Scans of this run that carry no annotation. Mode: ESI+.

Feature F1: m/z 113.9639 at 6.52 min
90.9482   10000 | 91.0012   1211 | 96.0814   1005 | 97.0651   453 | 108.9586   710 | 113.9639   5435

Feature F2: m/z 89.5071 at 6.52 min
87.0045   10000

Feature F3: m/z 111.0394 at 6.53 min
83.0862   975 | 88.0048   10000 | 97.0099   3862

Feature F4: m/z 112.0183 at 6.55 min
88.0047   663 | 89.0024   10000 | 98.0076   3030

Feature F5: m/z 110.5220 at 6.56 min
87.0046   10000 | 88.0047   4282 | 90.9481   425 | 97.0099   1133

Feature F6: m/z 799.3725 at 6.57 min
127.0394   1294 | 184.0736   3833 | 489.3409   1545 | 517.3365   571 | 535.3475   3271 | 618.3798   2064 | 646.3798   687 | 663.4045   10000 | 697.3033   1703 | 711.3177   2688 | 799.3745   7710

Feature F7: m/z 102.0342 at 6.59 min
88.0236   10000 | 90.0012   912

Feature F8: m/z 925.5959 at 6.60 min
489.3410   1104 | 517.3360   710 | 535.3461   2096 | 618.3832   1247 | 646.3788   969 | 663.4048   10000 | 925.5959   475

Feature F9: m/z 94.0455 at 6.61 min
80.0349   2766 | 82.0143   10000 | 83.0150   436

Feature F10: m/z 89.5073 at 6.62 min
87.0045   10000

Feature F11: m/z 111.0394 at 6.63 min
87.0046   435 | 88.0047   10000 | 97.0099   3269

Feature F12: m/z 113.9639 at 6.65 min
90.9482   10000 | 91.0014   1548 | 96.0813   747 | 108.9585   740 | 113.9639   5606

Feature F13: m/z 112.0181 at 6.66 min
88.0047   781 | 89.0024   10000 | 98.0076   3337

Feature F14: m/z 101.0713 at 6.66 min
83.0496   10000 | 84.0893   631 | 89.0024   6421 | 90.0012   1927 | 98.0076   1401 | 99.0066   478 | 101.0714   6885

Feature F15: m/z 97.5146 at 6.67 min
86.0069   10000 | 90.9483   745

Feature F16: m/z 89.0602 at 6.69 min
87.0045   10000

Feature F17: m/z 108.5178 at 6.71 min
80.0583   425 | 81.0704   1881 | 85.0074   1515 | 86.0069   10000

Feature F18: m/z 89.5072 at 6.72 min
87.0046   10000

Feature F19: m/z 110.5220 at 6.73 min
87.0046   10000 | 88.0047   5703 | 90.9480   491 | 96.0097   523 | 97.0099   1635

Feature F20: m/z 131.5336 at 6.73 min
86.0969   791 | 88.0047   10000 | 90.9036   1584 | 97.0099   3108 | 113.9638   730 | 115.9642   2549 | 116.9721   508 | 121.9662   2058

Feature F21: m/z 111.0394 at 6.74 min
87.0045   451 | 88.0048   10000 | 97.0099   3289

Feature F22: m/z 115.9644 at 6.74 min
88.0763   2717 | 92.9485   7520 | 92.9995   2588 | 93.0369   5195 | 102.0035   629 | 110.9592   714 | 115.9644   10000

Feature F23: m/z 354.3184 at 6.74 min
89.0423   690 | 93.0369   5903 | 95.0163   8809 | 97.1017   805 | 99.0628   591 | 107.0526   1598 | 117.0732   9121 | 121.0681   1733 | 131.0889   10000 | 135.0837   1599 | 145.1043   1558 | 147.0836   2201 | 149.0993   1508 | 163.1148   783 | 285.1711   578 | 295.2826   666 | 313.2917   2365 | 331.3041   588

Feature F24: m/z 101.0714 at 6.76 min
83.0497   10000 | 84.0894   630 | 89.0024   8286 | 90.0012   1392 | 98.0076   2380 | 101.0714   5898

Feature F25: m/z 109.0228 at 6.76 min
81.0704   2451 | 86.0069   10000

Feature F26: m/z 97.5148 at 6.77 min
86.0070   10000 | 88.9533   524 | 90.9483   436 | 94.0606   438

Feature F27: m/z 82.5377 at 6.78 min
80.0349   10000

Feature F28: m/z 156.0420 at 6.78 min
90.9483   420 | 113.9638   2047 | 114.9669   1453 | 130.0629   394 | 131.9737   423 | 156.0419   10000

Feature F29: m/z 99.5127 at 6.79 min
81.0705   1135 | 83.0863   476 | 88.0048   10000 | 97.0099   4265

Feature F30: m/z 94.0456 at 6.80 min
80.0351   2363 | 82.0144   10000 | 83.0153   558

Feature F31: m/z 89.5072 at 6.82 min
87.0045   10000

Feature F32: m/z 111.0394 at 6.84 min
87.0046   426 | 88.0048   10000 | 97.0099   2952

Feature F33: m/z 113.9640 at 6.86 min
90.9482   10000 | 91.0012   2334 | 91.0579   536 | 96.0812   1103 | 100.0064   438 | 113.9639   5877

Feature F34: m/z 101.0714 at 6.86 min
83.0496   8950 | 84.0895   776 | 89.0025   10000 | 90.0014   2615 | 98.0077   3474 | 99.0063   648 | 101.0714   6768

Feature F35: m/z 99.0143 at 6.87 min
81.0704   4050 | 87.0046   10000 | 88.0048   9634 | 90.9482   1323 | 97.0099   3367

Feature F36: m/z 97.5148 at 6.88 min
86.0069   10000 | 88.9531   460

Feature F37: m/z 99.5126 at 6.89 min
81.0704   1005 | 83.0861   416 | 88.0048   10000 | 97.0100   3552

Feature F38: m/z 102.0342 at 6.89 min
80.0278   461 | 88.0236   10000 | 88.9910   683 | 90.0011   3362 | 91.0008   1295

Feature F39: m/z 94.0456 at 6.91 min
80.0349   3694 | 82.0143   10000 | 91.0010   460

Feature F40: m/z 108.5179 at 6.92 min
81.0704   1506 | 85.0073   1470 | 86.0069   10000

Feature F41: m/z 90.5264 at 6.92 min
84.9463   1158 | 88.0047   10000

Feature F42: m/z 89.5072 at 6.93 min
87.0046   10000

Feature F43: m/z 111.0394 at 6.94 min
88.0047   10000 | 97.0099   4128

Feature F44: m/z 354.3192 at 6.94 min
93.0372   4968 | 95.0163   9326 | 97.1019   1019 | 99.0629   1489 | 103.0577   464 | 107.0527   1526 | 111.1171   401 | 113.0784   611 | 117.0733   8662 | 121.0681   1058 | 131.0888   10000 | 135.0837   2083 | 145.1042   1185 | 147.0834   2625 | 149.0993   569 | 295.2810   497 | 313.2921   1976 | 331.3015   542

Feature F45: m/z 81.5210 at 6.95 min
81.0176   9746 | 81.0452   830 | 81.0533   1406 | 81.0704   10000

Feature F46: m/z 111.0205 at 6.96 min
88.0048   10000 | 97.0100   4136

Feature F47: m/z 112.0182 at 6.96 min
88.0048   611 | 89.0024   10000 | 98.0077   2966

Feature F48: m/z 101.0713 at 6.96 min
83.0497   10000 | 84.0895   418 | 89.0024   9834 | 90.0012   3237 | 98.0018   447 | 98.0075   3540 | 99.0066   656 | 101.0713   7319

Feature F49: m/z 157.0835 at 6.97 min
97.0651   800 | 97.1014   408 | 115.9643   10000 | 133.9754   1367 | 139.1115   708 | 157.0837   6626

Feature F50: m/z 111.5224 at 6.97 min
88.0048   10000 | 89.0024   4941 | 97.0100   2979 | 98.0077   1231

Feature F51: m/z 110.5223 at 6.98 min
87.0046   9888 | 88.0048   10000 | 96.0098   439 | 97.0100   2798

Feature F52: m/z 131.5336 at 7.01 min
86.0969   587 | 88.0048   10000 | 90.9037   1000 | 97.0099   2747 | 113.9638   403 | 115.9643   2883 | 116.9721   419 | 121.9663   1938

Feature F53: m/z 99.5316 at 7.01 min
81.0705   958 | 83.0862   450 | 88.0048   10000 | 97.0100   3877

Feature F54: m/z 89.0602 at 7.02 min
87.0045   10000

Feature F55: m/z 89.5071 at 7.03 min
87.0046   10000

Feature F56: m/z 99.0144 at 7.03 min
81.0705   2581 | 87.0046   7910 | 88.0048   10000 | 90.9481   836 | 96.0098   739 | 97.0099   4092

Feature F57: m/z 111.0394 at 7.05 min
88.0047   10000 | 97.0099   2634

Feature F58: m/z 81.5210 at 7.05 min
81.0175   10000 | 81.0453   828 | 81.0531   1176 | 81.0705   7637

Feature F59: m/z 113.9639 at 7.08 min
90.9482   10000 | 91.0011   3959 | 96.0810   1260 | 100.0063   735 | 108.9587   777 | 113.9639   5638

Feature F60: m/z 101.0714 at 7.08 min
83.0496   6182 | 84.0894   460 | 89.0024   10000 | 90.0012   2795 | 98.0076   3008 | 101.0714   4971

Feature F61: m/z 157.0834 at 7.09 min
97.1017   407 | 115.9643   10000 | 133.9746   1833 | 139.1117   408 | 157.0836   6255

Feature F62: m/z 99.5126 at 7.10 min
81.0705   677 | 83.0861   421 | 88.0047   10000 | 97.0100   4006

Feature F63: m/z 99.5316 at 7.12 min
81.0705   687 | 88.0048   10000 | 97.0100   3994

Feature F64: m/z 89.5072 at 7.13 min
87.0046   10000

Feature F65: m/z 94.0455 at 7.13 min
80.0350   1216 | 80.7039   453 | 82.0143   10000 | 82.5378   1174

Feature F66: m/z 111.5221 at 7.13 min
88.0048   10000 | 89.0024   5527 | 97.0099   2744 | 98.0076   1519

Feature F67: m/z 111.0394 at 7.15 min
88.0048   10000 | 97.0099   4043

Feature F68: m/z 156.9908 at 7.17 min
92.9485   731 | 97.1015   454 | 115.9644   10000 | 133.9748   1846

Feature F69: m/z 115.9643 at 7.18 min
92.9485   9658 | 93.0372   2581 | 115.9644   10000

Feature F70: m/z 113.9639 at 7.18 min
90.9482   10000 | 91.0011   4227 | 96.0813   1318 | 100.0064   1216 | 113.9639   6536

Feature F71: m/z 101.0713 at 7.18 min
83.0497   5537 | 84.0896   880 | 89.0025   10000 | 90.0011   2761 | 98.0077   3826 | 99.0065   956 | 101.0714   5283

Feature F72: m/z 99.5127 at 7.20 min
81.0705   862 | 84.9462   408 | 88.0048   10000 | 97.0100   5024

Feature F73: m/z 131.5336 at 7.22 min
86.0968   439 | 88.0048   10000 | 90.9038   482 | 97.0100   3035 | 115.9643   2515 | 116.9725   504 | 121.9664   1387

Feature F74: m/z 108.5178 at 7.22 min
80.0503   414 | 80.0580   620 | 81.0704   2566 | 85.0072   4089 | 86.0070   10000 | 88.0047   776

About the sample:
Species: Streptomyces albus
Acquired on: Q Exactive
Study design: Streptomyces albus J1074 was grown on ISP2 agar for 6 days and extracted with butanol and methanol. An uninoculated ISP2 agar extract serves as the medium blank for metabolite profiling.
Preparation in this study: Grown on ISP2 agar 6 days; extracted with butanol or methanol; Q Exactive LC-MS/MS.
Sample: medium: ISP2 agar; time: 6 days; strain: J1074
Data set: Streptomyces albus J1074
